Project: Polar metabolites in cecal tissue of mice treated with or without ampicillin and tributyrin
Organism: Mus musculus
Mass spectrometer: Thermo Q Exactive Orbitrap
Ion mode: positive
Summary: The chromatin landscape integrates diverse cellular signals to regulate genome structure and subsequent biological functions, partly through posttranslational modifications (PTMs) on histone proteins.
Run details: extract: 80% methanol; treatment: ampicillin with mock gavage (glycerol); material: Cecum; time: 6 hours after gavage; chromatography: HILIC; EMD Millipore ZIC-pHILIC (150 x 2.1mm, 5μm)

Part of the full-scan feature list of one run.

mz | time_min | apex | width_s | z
526.174 | 15.66 | 4.7e4 | 30 | -
178.009 | 15.68 | 8.8e4 | 11 | -
219.134 | 15.68 | 5.5e4 | 13 | -
106.075 | 15.68 | 4.6e4 | 145 | -
247.165 | 15.68 | 4.4e4 | 48 | -
233.077 | 15.68 | 4.3e4 | 21 | -
99.044 | 15.68 | 4.3e4 | 38 | -
193.133 | 15.68 | 4.3e4 | 48 | -
541.174 | 15.69 | 4.9e5 | 19 | 1
557.148 | 15.69 | 3.4e5 | 17 | 1
594.170 | 15.69 | 6.0e4 | 19 | -
176.055 | 15.72 | 3.7e5 | 15 | -
104.107 | 15.72 | 3.1e5 | 112 | -
275.052 | 15.72 | 1.5e5 | 15 | -
158.045 | 15.72 | 1.2e5 | 17 | -
132.065 | 15.72 | 6.4e4 | 172 | -
193.982 | 15.72 | 5.5e4 | 17 | -
88.050 | 15.72 | 4.9e4 | 158 | -
198.037 | 15.72 | 4.4e4 | 17 | -
479.148 | 15.72 | 4.6e4 | 17 | -
232.140 | 15.75 | 3.5e5 | 21 | 1
271.104 | 15.75 | 1.6e5 | 19 | -
220.081 | 15.75 | 9.1e4 | 40 | -
247.129 | 15.75 | 6.9e4 | 13 | -
328.125 | 15.75 | 6.4e4 | 13 | -
247.092 | 15.75 | 5.1e4 | 21 | -
372.151 | 15.75 | 4.8e4 | 13 | -
115.050 | 15.75 | 4.3e4 | 29 | -
705.185 | 15.75 | 2.5e5 | 23 | 1
448.204 | 15.75 | 5.4e4 | 17 | 1
306.058 | 15.78 | 8.0e4 | 12 | -
280.102 | 15.78 | 6.5e4 | 15 | -
454.149 | 15.79 | 1.7e5 | 15 | 1
536.219 | 15.79 | 1.2e5 | 19 | 1
276.119 | 15.81 | 3.6e5 | 16 | 1
219.097 | 15.81 | 9.3e4 | 40 | -
457.166 | 15.82 | 3.0e5 | 17 | 1
684.256 | 15.82 | 1.5e5 | 21 | 1
439.156 | 15.82 | 5.5e4 | 19 | -
446.133 | 15.82 | 4.9e4 | 31 | -
98.984 | 15.84 | 4.1e5 | 16 | -
195.003 | 15.84 | 3.7e5 | 16 | -
332.156 | 15.84 | 2.9e5 | 16 | -
275.135 | 15.84 | 1.5e5 | 18 | -
140.011 | 15.84 | 8.8e4 | 14 | -
232.959 | 15.84 | 8.2e4 | 16 | -
210.977 | 15.84 | 8.0e4 | 16 | -
249.108 | 15.84 | 6.5e4 | 18 | -
318.129 | 15.84 | 6.3e4 | 46 | -
190.047 | 15.84 | 6.0e4 | 16 | -
250.998 | 15.84 | 4.3e4 | 16 | -
272.088 | 15.88 | 1.3e5 | 19 | -
204.134 | 15.88 | 8.4e4 | 21 | -
333.140 | 15.88 | 7.1e4 | 14 | -
345.034 | 15.88 | 6.3e4 | 10 | -
305.145 | 15.88 | 6.2e4 | 16 | -
249.054 | 15.88 | 6.1e4 | 16 | -
199.017 | 15.88 | 5.8e4 | 12 | -
582.061 | 15.88 | 9.6e4 | 14 | 1
442.185 | 15.88 | 5.3e4 | 12 | 1
216.985 | 15.91 | 6.5e4 | 18 | -
185.630 | 15.91 | 4.9e4 | 14 | -
233.150 | 15.98 | 6.3e5 | 14 | 1
185.128 | 15.98 | 2.4e5 | 20 | -
151.035 | 15.98 | 2.2e5 | 73 | -
325.043 | 15.98 | 1.1e5 | 14 | -
277.095 | 15.98 | 4.9e4 | 40 | -
450.019 | 15.98 | 1.6e5 | 12 | 1
465.993 | 15.98 | 7.2e4 | 12 | 1
428.037 | 16.01 | 4.8e5 | 19 | 1
369.250 | 16.01 | 1.8e5 | 21 | -
315.080 | 16.01 | 1.8e5 | 18 | -
176.067 | 16.01 | 1.7e5 | 14 | -
260.053 | 16.01 | 1.0e5 | 16 | -
212.066 | 16.01 | 6.0e4 | 8 | -
381.150 | 16.01 | 5.2e4 | 14 | -
229.022 | 16.04 | 5.7e4 | 8 | -
592.188 | 16.05 | 7.8e4 | 14 | 1
661.055 | 16.05 | 7.6e4 | 12 | 1
397.074 | 16.07 | 5.5e5 | 17 | 1
262.103 | 16.07 | 2.4e5 | 17 | -
277.139 | 16.07 | 1.9e5 | 17 | 1
359.118 | 16.07 | 1.7e5 | 15 | 1
219.134 | 16.07 | 1.7e5 | 17 | -
72.983 | 16.07 | 1.2e5 | 8 | -
293.098 | 16.07 | 1.1e5 | 20 | -
214.647 | 16.07 | 7.9e4 | 18 | -
319.125 | 16.07 | 5.0e4 | 17 | -
422.123 | 16.07 | 4.3e4 | 25 | -
462.182 | 16.08 | 1.4e5 | 15 | 1
639.125 | 16.08 | 5.7e4 | 17 | 1
549.178 | 16.08 | 5.5e4 | 12 | 1
376.145 | 16.11 | 2.2e5 | 17 | -
216.014 | 16.11 | 2.1e5 | 19 | -
179.055 | 16.11 | 1.6e5 | 19 | -
197.066 | 16.11 | 8.9e4 | 15 | -
353.134 | 16.11 | 6.7e4 | 17 | -
133.050 | 16.11 | 5.1e4 | 16 | -
639.073 | 16.11 | 3.9e5 | 14 | 1
570.155 | 16.11 | 1.3e5 | 14 | 1
592.137 | 16.11 | 1.2e5 | 14 | 1
850.109 | 16.11 | 1.1e5 | 12 | 1
841.107 | 16.11 | 5.0e4 | 17 | 1
445.061 | 16.14 | 4.6e5 | 15 | 1
845.151 | 16.14 | 2.9e5 | 10 | 1
656.097 | 16.14 | 2.6e5 | 13 | 1
461.036 | 16.14 | 1.9e5 | 15 | 1
819.125 | 16.14 | 1.6e5 | 13 | 1
483.046 | 16.14 | 1.5e5 | 13 | 1
867.132 | 16.14 | 1.1e5 | 12 | 1
519.128 | 16.14 | 9.7e4 | 17 | 1
672.071 | 16.14 | 9.3e4 | 13 | 1
630.072 | 16.14 | 4.3e4 | 27 | 1
204.087 | 16.17 | 3.4e5 | 17 | -
249.999 | 16.17 | 3.3e5 | 19 | -
213.040 | 16.17 | 2.4e5 | 15 | -
343.113 | 16.17 | 2.2e5 | 12 | -
325.102 | 16.17 | 2.0e5 | 15 | -
290.020 | 16.17 | 1.8e5 | 15 | -
205.155 | 16.17 | 1.6e5 | 19 | -
301.152 | 16.17 | 1.5e5 | 15 | -
395.109 | 16.17 | 1.0e5 | 15 | -
138.055 | 16.17 | 7.4e4 | 19 | -
191.111 | 16.17 | 7.2e4 | 148 | -
199.132 | 16.17 | 5.4e4 | 17 | -
247.129 | 16.17 | 5.3e4 | 17 | -
405.068 | 16.17 | 4.8e4 | 10 | -
608.089 | 16.18 | 6.2e5 | 17 | 1
661.164 | 16.18 | 7.2e4 | 17 | 1
616.046 | 16.18 | 7.1e4 | 15 | 1
507.134 | 16.18 | 6.5e4 | 13 | 1
625.116 | 16.18 | 4.3e4 | 15 | 1
278.087 | 16.20 | 4.8e5 | 17 | 1
423.131 | 16.20 | 4.6e5 | 13 | 1
234.025 | 16.20 | 3.3e5 | 19 | 1
324.059 | 16.20 | 2.8e5 | 15 | -
231.988 | 16.20 | 9.1e4 | 19 | -
315.106 | 16.20 | 6.8e4 | 15 | -
133.074 | 16.20 | 6.6e4 | 15 | -
261.120 | 16.20 | 6.1e4 | 45 | -
195.017 | 16.20 | 5.6e4 | 12 | -
450.128 | 16.21 | 3.0e5 | 21 | 1
535.096 | 16.21 | 1.1e5 | 13 | 1
596.240 | 16.21 | 8.5e4 | 17 | 1
826.191 | 16.21 | 8.4e4 | 13 | 1
664.172 | 16.21 | 5.0e4 | 15 | 1
292.114 | 16.23 | 1.0e5 | 15 | -
195.088 | 16.23 | 9.4e4 | 71 | -
274.092 | 16.23 | 8.5e4 | 15 | -
292.103 | 16.23 | 6.5e4 | 14 | -
560.091 | 16.24 | 6.2e5 | 12 | 1
615.155 | 16.24 | 4.0e5 | 15 | 1
564.098 | 16.24 | 2.8e5 | 12 | 1
775.134 | 16.24 | 1.4e5 | 10 | 1
771.126 | 16.24 | 1.1e5 | 12 | 1
483.122 | 16.24 | 6.6e4 | 13 | 1
500.138 | 16.24 | 4.7e4 | 15 | 1
196.040 | 16.27 | 3.9e5 | 23 | -
112.050 | 16.27 | 2.2e5 | 137 | -
146.027 | 16.27 | 1.3e5 | 21 | -
274.213 | 16.27 | 4.7e4 | 17 | -
582.073 | 16.27 | 1.0e5 | 15 | 1
598.047 | 16.27 | 5.7e4 | 14 | 1
705.119 | 16.27 | 5.7e4 | 10 | -
586.082 | 16.27 | 4.8e4 | 14 | -
276.155 | 16.30 | 3.6e5 | 17 | 1
137.046 | 16.30 | 3.2e5 | 19 | -
115.063 | 16.30 | 1.0e5 | 27 | -
247.140 | 16.30 | 7.9e4 | 35 | -
245.042 | 16.30 | 6.5e4 | 19 | -
375.044 | 16.30 | 6.1e4 | 16 | -
472.167 | 16.30 | 3.2e5 | 14 | 1
601.195 | 16.30 | 1.8e5 | 25 | 1
617.168 | 16.30 | 1.2e5 | 21 | 1
701.110 | 16.30 | 7.7e4 | 12 | 1
697.102 | 16.30 | 5.8e4 | 12 | 1
749.108 | 16.30 | 5.6e4 | 14 | 1
137.610 | 16.33 | 2.4e5 | 17 | -
353.114 | 16.33 | 1.3e5 | 18 | -
381.080 | 16.33 | 1.1e5 | 18 | -
490.074 | 16.34 | 3.2e5 | 14 | 1
494.081 | 16.34 | 7.0e4 | 12 | -
484.143 | 16.34 | 4.5e4 | 14 | -
216.147 | 16.36 | 1.8e5 | 16 | 2
186.124 | 16.36 | 6.4e4 | 20 | -
469.107 | 16.37 | 7.8e4 | 14 | 1
505.196 | 16.37 | 6.5e4 | 21 | 1
631.094 | 16.37 | 5.9e4 | 12 | 1
365.105 | 16.40 | 2.1e5 | 16 | 1
690.215 | 16.40 | 4.7e5 | 20 | -
337.172 | 16.43 | 5.7e5 | 22 | 1
187.126 | 16.43 | 5.4e5 | 20 | 2
164.008 | 16.43 | 4.8e5 | 24 | -
373.245 | 16.43 | 4.6e5 | 20 | 1
283.045 | 16.43 | 3.4e5 | 16 | -
179.982 | 16.43 | 1.8e5 | 22 | -
319.161 | 16.43 | 1.2e5 | 16 | -
305.027 | 16.43 | 1.2e5 | 14 | -
399.145 | 16.43 | 1.1e5 | 25 | -
315.158 | 16.43 | 8.5e4 | 33 | -
221.077 | 16.43 | 7.7e4 | 18 | -
291.130 | 16.43 | 7.5e4 | 14 | -
220.004 | 16.43 | 5.8e4 | 20 | -
361.183 | 16.43 | 5.2e4 | 18 | -
334.053 | 16.43 | 4.6e4 | 14 | -
484.277 | 16.43 | 1.6e5 | 18 | 1
290.146 | 16.46 | 1.2e5 | 16 | -
205.035 | 16.46 | 6.7e4 | 20 | -
235.081 | 16.46 | 5.9e4 | 31 | -
286.044 | 16.46 | 4.9e4 | 20 | -
542.149 | 16.47 | 2.5e5 | 20 | 1
526.175 | 16.47 | 2.4e5 | 20 | 1
591.147 | 16.47 | 8.3e4 | 18 | 1
72.982 | 16.49 | 1.2e5 | 8 | -
277.095 | 16.49 | 9.6e4 | 29 | 1
321.129 | 16.49 | 8.8e4 | 44 | -
472.110 | 16.50 | 7.9e4 | 16 | -
273.119 | 16.53 | 9.3e4 | 16 | -
188.176 | 16.53 | 9.2e4 | 33 | -
235.092 | 16.53 | 7.9e4 | 20 | -
288.075 | 16.53 | 6.4e4 | 18 | -
146.165 | 16.53 | 5.6e4 | 26 | -
120.966 | 16.53 | 4.7e4 | 24 | -
338.076 | 16.56 | 1.9e5 | 20 | 1
209.069 | 16.56 | 1.1e5 | 16 | -
185.990 | 16.56 | 9.3e4 | 22 | -
201.964 | 16.56 | 9.2e4 | 20 | -
335.074 | 16.56 | 8.5e4 | 14 | -
248.088 | 16.56 | 6.4e4 | 27 | -
232.041 | 16.56 | 5.7e4 | 24 | -
304.162 | 16.59 | 2.1e5 | 16 | -
261.031 | 16.62 | 4.6e4 | 12 | -
262.139 | 16.62 | 4.5e4 | 24 | -
143.118 | 16.66 | 2.9e5 | 18 | -
126.091 | 16.66 | 2.2e5 | 18 | -
309.166 | 16.66 | 2.0e5 | 21 | -
738.246 | 16.66 | 1.1e5 | 12 | 1
223.075 | 16.69 | 1.5e5 | 19 | -
72.982 | 16.69 | 1.2e5 | 16 | -
367.134 | 16.69 | 4.4e4 | 19 | -
538.224 | 16.73 | 2.3e5 | 13 | 1
646.195 | 16.73 | 1.2e5 | 21 | -
478.155 | 16.73 | 6.8e4 | 13 | 1
324.059 | 16.76 | 1.2e5 | 19 | -
303.155 | 16.76 | 8.7e4 | 21 | -
447.068 | 16.76 | 2.2e5 | 15 | 1
608.240 | 16.76 | 7.6e4 | 13 | 1
278.087 | 16.79 | 1.4e5 | 24 | -
213.639 | 16.79 | 4.9e4 | 21 | -
152.071 | 16.79 | 4.8e4 | 129 | -
243.026 | 16.79 | 4.3e4 | 30 | -
482.170 | 16.82 | 2.2e5 | 17 | 1
852.266 | 16.82 | 8.1e4 | 32 | -
570.805 | 16.82 | 6.6e4 | 21 | 2
570.554 | 16.82 | 5.4e4 | 23 | 2
243.158 | 16.85 | 6.5e4 | 23 | -
343.123 | 16.85 | 5.4e4 | 15 | -
808.247 | 16.86 | 4.2e5 | 21 | 1
803.153 | 16.86 | 7.9e4 | 24 | 1
765.205 | 16.86 | 7.3e4 | 21 | 1
787.175 | 16.86 | 6.2e4 | 23 | 1
90.055 | 16.88 | 6.3e5 | 42 | -
130.086 | 16.88 | 2.6e5 | 227 | -
303.119 | 16.88 | 1.9e5 | 17 | -
342.139 | 16.88 | 1.5e5 | 19 | -
360.150 | 16.88 | 1.4e5 | 17 | -
204.087 | 16.88 | 1.3e5 | 28 | -
180.087 | 16.88 | 1.2e5 | 21 | -
295.114 | 16.88 | 1.2e5 | 56 | -
247.104 | 16.88 | 9.2e4 | 15 | -
126.055 | 16.88 | 9.0e4 | 228 | -
97.028 | 16.88 | 8.0e4 | 26 | -
504.192 | 16.89 | 3.3e5 | 21 | -
710.252 | 16.89 | 1.4e5 | 15 | 1
788.230 | 16.89 | 7.3e4 | 15 | 1
666.245 | 16.89 | 5.2e4 | 15 | -
85.028 | 16.91 | 1.3e5 | 19 | -
325.113 | 16.91 | 1.1e5 | 17 | -
163.060 | 16.91 | 8.1e4 | 17 | -
458.150 | 16.92 | 1.2e5 | 21 | 1
562.155 | 16.92 | 9.7e4 | 17 | 1
712.286 | 16.92 | 8.9e4 | 21 | 1
466.214 | 16.92 | 7.2e4 | 17 | 1
709.254 | 16.92 | 4.5e4 | 15 | -
440.140 | 16.92 | 4.4e4 | 17 | -
127.039 | 16.94 | 7.2e4 | 21 | -
770.292 | 16.95 | 2.9e5 | 21 | 1
600.224 | 16.95 | 1.0e5 | 15 | 1
603.153 | 16.95 | 8.1e4 | 21 | 1
671.201 | 16.95 | 7.0e4 | 15 | 1
667.227 | 16.95 | 5.9e4 | 15 | 1
617.180 | 16.95 | 5.4e4 | 32 | 1
145.049 | 16.97 | 7.0e4 | 19 | -
708.358 | 16.98 | 1.4e5 | 15 | 2
676.257 | 16.98 | 9.7e4 | 13 | 1
708.108 | 16.98 | 8.7e4 | 17 | 2
837.334 | 16.98 | 7.1e4 | 21 | -
202.647 | 17.00 | 2.4e5 | 17 | 2
253.122 | 17.00 | 1.3e5 | 135 | -
240.142 | 17.00 | 1.1e5 | 139 | -
256.165 | 17.00 | 8.7e4 | 166 | -
336.104 | 17.00 | 5.7e4 | 11 | -
215.094 | 17.00 | 5.1e4 | 54 | -
310.087 | 17.00 | 4.9e4 | 34 | -
851.263 | 17.01 | 2.5e5 | 32 | -
809.169 | 17.01 | 1.2e5 | 26 | 1
825.143 | 17.01 | 9.5e4 | 26 | -
867.237 | 17.01 | 7.3e4 | 34 | 1
120.065 | 17.03 | 2.6e5 | 10 | -
194.118 | 17.03 | 2.2e5 | 268 | -
298.187 | 17.03 | 1.8e5 | 19 | 1
233.124 | 17.03 | 1.4e5 | 25 | -
329.098 | 17.03 | 1.1e5 | 13 | -
147.113 | 17.03 | 7.2e4 | 32 | -
172.097 | 17.03 | 5.9e4 | 177 | -
348.070 | 17.03 | 5.5e4 | 34 | -
333.086 | 17.03 | 4.8e4 | 34 | -
198.149 | 17.03 | 4.3e4 | 116 | -
145.097 | 17.07 | 4.7e4 | 104 | -
87.063 | 17.07 | 4.5e4 | 166 | -
499.225 | 17.07 | 3.2e5 | 21 | 1
106.086 | 17.10 | 2.5e5 | 65 | -
72.982 | 17.10 | 1.2e5 | 19 | -
113.034 | 17.10 | 9.0e4 | 718 | -
158.081 | 17.10 | 5.8e4 | 183 | -
529.187 | 17.10 | 5.3e4 | 25 | -
455.090 | 17.10 | 5.1e4 | 13 | -
700.277 | 17.10 | 5.1e4 | 15 | -
319.161 | 17.13 | 7.5e4 | 17 | -
235.080 | 17.13 | 4.3e4 | 13 | -
191.066 | 17.16 | 8.9e4 | 17 | -
529.987 | 17.20 | 1.5e5 | 18 | 1
545.959 | 17.20 | 8.0e4 | 19 | 1
291.130 | 17.23 | 4.5e5 | 16 | 1
262.140 | 17.23 | 2.9e5 | 20 | -
290.146 | 17.23 | 2.9e5 | 20 | -
142.948 | 17.23 | 1.4e5 | 15 | -
244.191 | 17.23 | 1.4e5 | 187 | -
315.158 | 17.23 | 7.6e4 | 58 | -
304.161 | 17.23 | 5.2e4 | 18 | -
342.202 | 17.23 | 5.0e4 | 75 | -
230.175 | 17.23 | 4.3e4 | 143 | -
72.982 | 17.26 | 9.2e4 | 8 | -
605.018 | 17.27 | 1.1e5 | 16 | 1
584.089 | 17.30 | 3.0e5 | 16 | 1
589.045 | 17.30 | 2.1e5 | 16 | 1
611.027 | 17.30 | 7.0e4 | 16 | 1
627.000 | 17.30 | 6.6e4 | 16 | 1
442.966 | 17.30 | 4.5e4 | 16 | 1
567.063 | 17.30 | 4.5e4 | 16 | 1
422.036 | 17.33 | 1.5e5 | 16 | -
405.009 | 17.33 | 1.2e5 | 18 | -
710.078 | 17.33 | 6.5e4 | 27 | -
709.935 | 17.33 | 5.9e4 | 27 | -
296.098 | 17.36 | 3.8e5 | 22 | 1
364.065 | 17.36 | 3.0e5 | 14 | 1
140.082 | 17.36 | 1.6e5 | 171 | -
150.112 | 17.36 | 1.5e5 | 849 | -
132.088 | 17.36 | 6.5e4 | 37 | -
366.096 | 17.36 | 6.2e4 | 14 | -
284.197 | 17.36 | 5.2e4 | 66 | -
439.156 | 17.36 | 9.6e4 | 17 | -
61.040 | 17.39 | 3.5e5 | 152 | -
260.197 | 17.39 | 1.9e5 | 18 | 1
152.057 | 17.39 | 5.1e4 | 16 | -
218.984 | 17.39 | 4.9e4 | 70 | -
709.792 | 17.40 | 4.6e4 | 29 | -
375.224 | 17.42 | 2.8e5 | 16 | 1
139.098 | 17.46 | 2.4e5 | 223 | -
323.145 | 17.49 | 6.0e4 | 20 | -
333.060 | 17.49 | 5.5e4 | 18 | -
288.075 | 17.49 | 4.7e4 | 16 | -
192.062 | 17.49 | 4.6e4 | 79 | -
612.181 | 17.49 | 1.2e5 | 18 | 1
634.163 | 17.49 | 8.1e4 | 16 | 1
650.137 | 17.49 | 4.4e4 | 18 | 1
744.083 | 17.53 | 2.3e5 | 16 | 1
710.221 | 17.53 | 4.8e4 | 37 | -
72.982 | 17.55 | 1.4e5 | 12 | -
316.033 | 17.55 | 7.8e4 | 18 | -
177.051 | 17.55 | 5.9e4 | 16 | -
338.015 | 17.55 | 5.0e4 | 16 | -
123.594 | 17.59 | 1.8e5 | 19 | -
283.019 | 17.59 | 8.6e4 | 16 | -
134.045 | 17.59 | 8.6e4 | 18 | -
204.098 | 17.59 | 5.2e4 | 33 | -
171.102 | 17.59 | 5.1e4 | 52 | -
261.037 | 17.62 | 1.2e5 | 18 | -
103.086 | 17.62 | 7.6e4 | 181 | -
235.080 | 17.62 | 4.7e4 | 49 | -
189.135 | 17.65 | 2.5e5 | 23 | -
142.948 | 17.65 | 1.7e5 | 41 | -
278.064 | 17.65 | 7.0e4 | 16 | -
247.178 | 17.65 | 5.0e4 | 16 | -
243.027 | 17.65 | 4.3e4 | 16 | -
349.135 | 17.68 | 2.8e5 | 16 | 1
319.150 | 17.68 | 1.1e5 | 19 | -
208.039 | 17.68 | 4.4e4 | 33 | -
104.107 | 17.72 | 2.9e5 | 27 | -
158.922 | 17.72 | 1.9e5 | 66 | -
